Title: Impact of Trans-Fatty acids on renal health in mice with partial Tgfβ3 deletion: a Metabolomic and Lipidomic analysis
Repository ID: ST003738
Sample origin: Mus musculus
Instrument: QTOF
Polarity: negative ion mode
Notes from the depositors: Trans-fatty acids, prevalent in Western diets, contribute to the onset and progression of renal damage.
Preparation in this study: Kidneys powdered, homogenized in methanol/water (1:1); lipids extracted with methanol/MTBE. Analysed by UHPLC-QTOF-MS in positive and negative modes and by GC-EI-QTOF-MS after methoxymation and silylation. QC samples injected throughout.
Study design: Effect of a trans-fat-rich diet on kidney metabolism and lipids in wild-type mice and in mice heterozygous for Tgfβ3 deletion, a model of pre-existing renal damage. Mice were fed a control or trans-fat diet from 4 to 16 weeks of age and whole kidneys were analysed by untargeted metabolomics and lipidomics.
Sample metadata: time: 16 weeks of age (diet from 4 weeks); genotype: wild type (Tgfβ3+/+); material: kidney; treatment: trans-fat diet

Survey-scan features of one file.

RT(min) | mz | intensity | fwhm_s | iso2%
17.84 | 779.502 | 4.2e3 | 14 | -
17.86 | 690.604 | 1.3e4 | 22 | 13
17.86 | 834.458 | 1.1e4 | 13 | 17
17.86 | 1050.151 | 5.0e3 | 172 | -
17.88 | 824.429 | 1.4e4 | 15 | 45
17.88 | 820.478 | 4.2e3 | 13 | 18
17.89 | 1052.150 | 3.9e3 | 179 | -
17.94 | 1051.151 | 4.4e3 | 180 | -
17.98 | 843.659 | 5.4e3 | 26 | 23
18.09 | 831.661 | 7.2e4 | 26 | 13
18.11 | 899.646 | 5.1e3 | 29 | 21
18.23 | 906.634 | 2.2e4 | 15 | 22
18.43 | 532.020 | 7.8e3 | 407 | -
18.46 | 666.605 | 1.8e4 | 11 | 12
18.46 | 765.522 | 5.7e3 | 10 | 19
18.53 | 293.987 | 3.6e3 | 409 | -
18.58 | 458.002 | 1.3e4 | 407 | -
18.61 | 355.029 | 4.5e3 | 209 | -
18.66 | 890.639 | 5.9e3 | 18 | 23
18.69 | 856.685 | 5.7e3 | 12 | -
18.71 | 857.676 | 5.6e4 | 55 | -
18.78 | 925.662 | 4.7e3 | 60 | -
18.79 | 294.994 | 8.1e3 | 454 | -
18.88 | 339.988 | 3.6e3 | 414 | -
19.03 | 692.620 | 3.2e4 | 12 | 13
19.03 | 791.537 | 8.0e3 | 12 | -
19.08 | 533.021 | 3.5e3 | 413 | -
19.09 | 845.675 | 1.0e4 | 44 | -
19.14 | 459.003 | 4.7e3 | 409 | -
19.18 | 680.620 | 4.8e3 | 12 | -
19.21 | 385.981 | 6.8e3 | 412 | -
19.31 | 384.983 | 1.2e4 | 413 | -
19.33 | 447.975 | 4.2e3 | 280 | -
19.48 | 373.954 | 1.2e4 | 285 | -
19.49 | 383.983 | 4.6e4 | 412 | -
19.51 | 328.956 | 5.2e3 | 269 | -
19.53 | 338.984 | 1.0e4 | 413 | -
19.53 | 375.951 | 5.5e3 | 285 | -
19.53 | 370.003 | 4.2e3 | 426 | -
19.54 | 254.937 | 4.9e3 | 349 | -
19.83 | 694.636 | 2.6e4 | 10 | 12
19.83 | 793.552 | 6.2e3 | 11 | 18
19.86 | 859.691 | 3.5e4 | 41 | -
19.88 | 299.935 | 4.5e3 | 367 | -
21.18 | 147.965 | 3.6e3 | 478 | -
21.56 | 235.943 | 8.0e3 | 445 | -
22.01 | 101.950 | 1.5e4 | 8 | -
22.19 | 173.871 | 9.4e3 | 708 | -
22.21 | 101.950 | 1.6e4 | 9 | -
22.34 | 352.855 | 1.5e4 | 733 | -
22.46 | 146.923 | 5.1e3 | 72 | -
22.49 | 129.881 | 6.9e3 | 711 | -
22.53 | 263.866 | 4.8e3 | 697 | -
22.58 | 262.859 | 6.7e3 | 719 | -
22.66 | 381.985 | 4.9e3 | 347 | -
22.68 | 217.861 | 1.2e4 | 703 | -
22.73 | 307.856 | 1.7e4 | 705 | -
22.74 | 158.000 | 3.5e3 | 170 | -
22.76 | 430.974 | 4.0e4 | 119 | -
22.76 | 544.966 | 7.5e3 | 116 | -
22.78 | 330.980 | 4.6e4 | 112 | -
22.78 | 380.977 | 4.4e4 | 117 | -
22.78 | 480.970 | 3.7e4 | 118 | -
22.78 | 280.983 | 3.6e4 | 112 | -
22.78 | 644.959 | 1.6e4 | 127 | -
22.78 | 594.963 | 1.2e4 | 120 | -
22.78 | 244.985 | 3.5e3 | 101 | -
22.79 | 530.967 | 3.2e4 | 116 | -
22.79 | 98.956 | 2.1e4 | 719 | -
22.79 | 494.969 | 4.6e3 | 122 | -
22.81 | 230.986 | 3.0e4 | 130 | -
22.81 | 580.964 | 2.5e4 | 129 | -
22.81 | 694.956 | 1.8e4 | 139 | -
22.81 | 392.977 | 4.2e3 | 150 | -
22.81 | 442.973 | 3.6e3 | 124 | -
22.83 | 481.973 | 3.8e3 | 124 | -
22.88 | 630.960 | 1.9e4 | 157 | -
22.88 | 172.991 | 1.1e4 | 245 | -
22.93 | 156.996 | 3.9e4 | 195 | -
22.94 | 146.923 | 4.3e3 | 25 | -
22.99 | 228.990 | 9.2e3 | 153 | -
23.03 | 93.035 | 3.9e3 | 152 | -
23.09 | 744.953 | 1.7e4 | 341 | -
23.18 | 680.957 | 1.3e4 | 407 | -
23.39 | 146.923 | 4.4e3 | 10 | -
23.41 | 235.942 | 6.6e3 | 9 | -
23.44 | 420.842 | 5.1e3 | 729 | -
23.69 | 100.933 | 1.7e4 | 822 | -
23.74 | 146.923 | 4.4e3 | 6 | -
24.03 | 794.949 | 1.4e4 | 582 | -
24.19 | 146.923 | 5.0e3 | 8 | -
24.36 | 146.923 | 4.9e3 | 8 | -
24.43 | 102.975 | 3.5e3 | 104 | -
25.01 | 128.877 | 5.5e3 | 742 | -
25.63 | 844.946 | 1.1e4 | 540 | -
25.66 | 204.981 | 7.0e3 | 785 | -
25.89 | 88.970 | 1.1e4 | 801 | -
25.98 | 249.978 | 7.6e3 | 789 | -
26.03 | 101.942 | 3.3e4 | 808 | -
26.03 | 135.903 | 7.4e3 | 734 | -
